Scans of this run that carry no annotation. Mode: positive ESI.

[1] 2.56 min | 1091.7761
strong (>30%): 161.1906 171.0616 172.0536 535.7874 646.4661 687.8066 758.6389 761.7173 845.9476 869.2812 914.1303 922.0120 943.9775 944.0183 1003.7543
medium (5-30%): 206.9366 637.6710 747.7476 818.6895 850.6459 868.1139 949.5175 1064.9200 1075.8983

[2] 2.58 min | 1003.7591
strong (>30%): 183.1038 943.9806
medium (5-30%): 389.2792 529.0279 551.7476 640.8465 698.3331 735.0295 741.4266 752.8179 774.1046 777.7303 782.7336 790.6771 842.7010 922.0426 944.9730 950.7265 950.7940
weak (<5%): 339.1330 850.7682

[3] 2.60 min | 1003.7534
strong (>30%): 469.7418 549.9729 787.6138 944.0017
medium (5-30%): 256.7896 383.3687 682.9253 701.3082 703.0644 785.8163

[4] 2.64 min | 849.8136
strong (>30%): 807.9890
medium (5-30%): 177.9750 520.7070 523.9319 547.0922 566.8611 627.2410 652.7770 655.9511 698.6964 747.9879 783.4302
weak (<5%): 690.8014

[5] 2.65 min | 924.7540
strong (>30%): 922.0079
medium (5-30%): 677.9745 789.9894 923.0090
weak (<5%): 249.9091 433.9372 439.1560 453.9506 545.9514 565.9588 566.9716 678.9747 790.9921 923.1252

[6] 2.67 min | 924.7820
strong (>30%): 922.0101
medium (5-30%): 677.9747 789.9910 923.0118
weak (<5%): 321.9294 454.9361 565.9632 790.9814

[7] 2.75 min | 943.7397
strong (>30%): 333.1326 358.8760 607.9814 693.1782 850.1185 881.9497
medium (5-30%): 226.8302 419.3360 474.4661 563.1616 617.4698 721.6824

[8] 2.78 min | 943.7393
strong (>30%): 380.7431 395.4810 499.0072 551.7435 565.9567 583.6829 630.5404 638.0992 640.8018 642.6976 746.8837 773.8508 807.1320 894.9775
medium (5-30%): 175.8349 701.3401 831.9039

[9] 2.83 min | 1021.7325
strong (>30%): 319.0486 341.1978 347.3574 362.8646 414.8283 486.0347 516.8401 590.7623 683.8407 738.5086 740.7549 923.0160 943.9991 944.0679 944.7773 945.0258 968.6063
medium (5-30%): 202.2440 562.9962 654.7767 677.0812 789.7765 829.9525 836.6802 930.3711 944.9548 976.7375 1000.0759

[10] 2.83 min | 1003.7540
strong (>30%): 340.9626 436.8691 521.1474 623.8210 742.5327 943.9962 944.9865
medium (5-30%): 161.0113 426.8232 502.3423 647.9854 772.7764 921.9703 965.0789

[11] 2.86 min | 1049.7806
strong (>30%): 124.0315 129.0515 685.7938 725.1778 807.6629 943.9927
medium (5-30%): 345.1909 431.1267 660.7795 678.8328 765.8651 792.6877 819.1628 823.4691 854.9358 882.9664 897.0619 908.6694 914.2694 1005.9190 1023.9575

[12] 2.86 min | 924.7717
strong (>30%): 922.0089
medium (5-30%): 677.9783 789.9866 923.0118
weak (<5%): 256.9681 411.9427 451.9500 453.9424 565.9586 677.2107 678.9683 791.0027

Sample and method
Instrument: maXis
Preparation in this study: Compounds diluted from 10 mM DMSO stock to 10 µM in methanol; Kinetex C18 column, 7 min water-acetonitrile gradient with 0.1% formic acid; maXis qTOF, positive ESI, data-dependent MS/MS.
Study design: Spectral library of NIH Natural Product Library compounds, each acquired as a single pure compound at 10 µM in methanol by LC-MS/MS. There is no biological comparison; the runs serve as reference spectra.
Sample: method: Bruker maXis qTOF, positive ESI, C18 reversed phase LC-MS/MS; run type: standard; material: natural product library compound MLS001141366
Dataset: NIH Natural Products Library
